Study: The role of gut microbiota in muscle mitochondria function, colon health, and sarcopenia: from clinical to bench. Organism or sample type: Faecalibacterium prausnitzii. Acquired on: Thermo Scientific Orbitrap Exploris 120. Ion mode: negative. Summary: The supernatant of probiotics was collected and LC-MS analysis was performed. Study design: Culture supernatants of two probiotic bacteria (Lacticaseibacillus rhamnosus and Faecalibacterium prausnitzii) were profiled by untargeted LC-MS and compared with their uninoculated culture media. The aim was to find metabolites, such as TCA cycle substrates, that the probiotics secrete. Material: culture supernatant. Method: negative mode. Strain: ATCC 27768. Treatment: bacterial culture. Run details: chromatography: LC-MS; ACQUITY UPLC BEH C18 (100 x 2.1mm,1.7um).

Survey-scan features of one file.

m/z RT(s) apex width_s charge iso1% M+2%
581.8 202 1.5e5 4 - - -
611.3 202 1.4e5 10 - - -
512.3 202 1.2e5 5 - - -
612.3 202 1.2e5 5 - - -
660.3 203 9.9e5 4 - - -
707.3 203 8.7e5 3 - - -
327.1 203 7.7e5 2 - - -
297.2 203 1.7e5 12 - - -
573.8 203 1.6e5 5 - - -
409.7 203 1.9e6 3 - - -
255.1 203 1.5e6 2 - - -
293.1 203 1.1e6 5 - - -
246.1 204 2.7e6 3 - - -
507.1 204 2.6e6 2 - - -
161.0 204 2.0e6 5 - - -
679.3 204 1.8e6 4 - - -
589.1 204 1.7e6 2 - - -
328.1 204 1.7e6 2 - - -
263.0 204 9.4e5 8 - - -
198.1 204 9.3e5 8 - - -
339.1 204 6.9e5 3 - - -
574.2 204 5.6e5 4 - - -
281.1 205 2.7e6 3 - - -
855.1 205 2.5e6 3 - - -
604.0 205 1.5e6 3 - - -
937.1 205 1.4e6 3 - - -
1072.1 205 1.3e6 3 - - -
73.6 205 8.6e5 5 - - -
456.0 205 8.5e5 5 - - -
372.1 205 8.0e5 2 - - -
522.0 205 7.5e5 3 - - -
1120.0 205 7.2e5 3 - - -
374.0 205 6.8e5 3 - - -
567.0 205 5.3e5 7 - - -
243.1 205 4.0e5 5 - - -
768.0 206 2.6e6 3 - - -
932.0 206 2.5e6 4 1 20 -
908.1 206 2.3e6 3 - - -
990.1 206 1.9e6 3 - - -
1096.0 206 1.4e6 3 1 35 -
